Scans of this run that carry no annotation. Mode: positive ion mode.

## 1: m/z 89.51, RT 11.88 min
{75.497, 4}
{77.999, 26}
{87.005, 100}
{87.506, 3}

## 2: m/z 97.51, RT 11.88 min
{77.002, 15}
{86.007, 100}
{88.005, 11}
{88.953, 9}
{90.948, 16}
{95.013, 8}

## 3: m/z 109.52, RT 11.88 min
{77.002, 2}
{77.999, 32}
{82.014, 2}
{85.007, 4}
{86.007, 5}
{87.005, 100}
{90.948, 4}
{96.010, 4}
{100.025, 2}
{105.004, 2}

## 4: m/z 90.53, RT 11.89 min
{75.946, 1}
{78.999, 6}
{84.946, 11}
{87.005, 1}
{88.005, 100}

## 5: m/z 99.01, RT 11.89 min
{77.999, 13}
{79.000, 9}
{84.946, 2}
{87.005, 71}
{88.005, 100}
{90.948, 7}
{92.949, 2}
{96.010, 7}
{97.010, 30}

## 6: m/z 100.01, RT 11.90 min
{75.079, 1}
{75.946, 2}
{76.934, 2}
{76.999, 1}
{79.000, 6}
{79.997, 5}
{83.086, 10}
{84.946, 3}
{88.005, 100}
{89.003, 83}
{97.010, 33}
{98.008, 31}

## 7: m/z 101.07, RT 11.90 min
{76.934, 2}
{79.997, 3}
{83.050, 9}
{89.003, 100}
{90.001, 41}
{98.008, 34}
{99.006, 14}
{101.072, 34}

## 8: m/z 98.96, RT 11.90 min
{77.999, 18}
{79.000, 3}
{87.005, 100}
{88.005, 35}
{90.948, 12}
{96.010, 4}
{97.010, 16}

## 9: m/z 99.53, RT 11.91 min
{79.000, 6}
{84.946, 4}
{88.005, 100}
{97.010, 44}

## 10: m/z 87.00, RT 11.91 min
{77.999, 28}
{83.865, 9}
{85.008, 100}

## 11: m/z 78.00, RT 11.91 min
{75.497, 92}
{77.999, 100}

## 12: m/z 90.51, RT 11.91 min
{78.999, 6}
{79.019, 2}
{84.946, 11}
{87.005, 3}
{88.005, 100}

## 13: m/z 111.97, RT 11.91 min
{79.997, 4}
{88.005, 7}
{88.953, 6}
{89.003, 100}
{97.010, 2}
{98.008, 42}
{107.013, 2}
{111.969, 6}

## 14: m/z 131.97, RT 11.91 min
{88.005, 9}
{89.003, 5}
{90.904, 100}
{90.948, 3}
{97.010, 5}
{98.008, 2}
{108.914, 5}
{113.964, 11}
{115.965, 3}
{121.966, 4}
{122.020, 2}

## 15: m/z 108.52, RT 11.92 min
{77.002, 19}
{84.046, 2}
{85.007, 4}
{86.007, 100}
{88.005, 5}
{88.953, 3}
{95.012, 13}

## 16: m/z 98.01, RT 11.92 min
{77.999, 23}
{86.007, 2}
{87.005, 100}
{90.948, 4}
{96.010, 9}

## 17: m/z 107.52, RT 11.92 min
{79.055, 100}
{80.058, 4}
{81.071, 8}
{85.007, 95}
{87.005, 5}
{91.055, 39}
{105.070, 18}

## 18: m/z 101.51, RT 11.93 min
{78.931, 2}
{79.019, 74}
{80.996, 4}
{83.050, 13}
{88.024, 24}
{88.939, 4}
{89.003, 5}
{90.001, 100}
{98.008, 4}
{99.007, 39}

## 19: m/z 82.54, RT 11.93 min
{77.030, 6}
{77.999, 20}
{79.019, 7}
{80.035, 100}
{80.058, 4}
{80.932, 5}
{80.980, 4}

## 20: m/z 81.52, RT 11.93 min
{79.019, 100}
{79.055, 4}

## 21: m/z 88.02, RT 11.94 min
{77.002, 16}
{85.007, 8}
{86.007, 100}

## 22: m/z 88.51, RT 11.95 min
{77.002, 19}
{84.003, 5}
{86.007, 100}

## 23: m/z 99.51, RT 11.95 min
{79.000, 7}
{84.946, 3}
{86.005, 2}
{87.005, 3}
{88.005, 100}
{97.010, 45}

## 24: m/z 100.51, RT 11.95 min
{76.934, 3}
{79.997, 6}
{83.050, 2}
{83.086, 6}
{86.004, 2}
{86.942, 2}
{88.005, 6}
{89.003, 100}
{97.010, 1}
{98.008, 53}

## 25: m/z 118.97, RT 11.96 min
{76.003, 13}
{76.934, 5}
{77.934, 17}
{83.931, 5}
{84.961, 5}
{85.008, 100}
{85.946, 8}
{90.948, 4}
{91.055, 66}
{94.013, 5}
{94.944, 2}
{95.945, 3}
{96.905, 2}
{113.964, 12}
{118.968, 30}

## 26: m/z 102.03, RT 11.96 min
{79.019, 100}
{81.997, 1}
{88.024, 29}
{90.001, 22}
{91.001, 13}
{99.007, 5}
{100.007, 3}

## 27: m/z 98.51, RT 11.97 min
{78.000, 15}
{87.005, 100}
{90.948, 8}
{96.010, 8}

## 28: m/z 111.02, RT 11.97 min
{77.999, 1}
{79.000, 5}
{87.005, 8}
{88.005, 100}
{97.010, 38}
{106.015, 2}

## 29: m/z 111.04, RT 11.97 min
{77.999, 1}
{78.999, 5}
{87.005, 5}
{88.005, 100}
{97.010, 42}
{98.962, 1}
{106.015, 1}

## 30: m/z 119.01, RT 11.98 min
{76.003, 5}
{76.934, 13}
{77.934, 18}
{83.930, 4}
{84.961, 6}
{85.007, 100}
{85.946, 4}
{90.949, 11}
{91.055, 95}
{94.013, 5}
{94.944, 4}
{95.945, 4}
{113.964, 11}

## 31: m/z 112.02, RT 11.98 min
{79.997, 4}
{88.005, 7}
{88.953, 17}
{89.003, 100}
{97.010, 3}
{98.008, 45}
{107.013, 3}

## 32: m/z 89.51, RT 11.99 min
{75.497, 3}
{77.999, 23}
{87.005, 100}
{87.506, 2}

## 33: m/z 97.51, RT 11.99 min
{77.002, 17}
{84.003, 1}
{86.007, 100}
{87.066, 1}
{88.953, 10}
{90.948, 6}
{95.012, 10}

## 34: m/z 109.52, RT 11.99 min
{77.002, 2}
{77.999, 30}
{85.007, 5}
{86.007, 5}
{87.005, 100}
{90.948, 4}
{96.010, 4}
{100.025, 1}
{105.004, 2}

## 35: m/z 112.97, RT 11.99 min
{80.996, 8}
{84.960, 36}
{85.065, 4}
{88.953, 2}
{89.003, 23}
{89.941, 12}
{89.952, 22}
{90.001, 100}
{90.948, 29}
{95.050, 29}
{95.086, 36}
{98.008, 7}
{99.007, 36}
{102.971, 3}
{107.951, 2}
{108.959, 2}
{112.967, 17}

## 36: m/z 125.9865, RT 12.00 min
{82.066, 3}
{83.061, 5}
{84.056, 60}
{84.938, 22}
{84.960, 100}
{85.077, 2}
{86.084, 7}
{99.092, 2}
{102.949, 10}
{102.971, 2}
{109.076, 13}
{118.030, 1}

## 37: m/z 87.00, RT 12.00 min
{77.999, 36}
{85.007, 100}

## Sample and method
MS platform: Q Exactive
Run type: standard
Method: Q Exactive
Dose: 1 nM
Material: mixture of 137 standard compounds
Dataset: 137 Standarts QE No Background
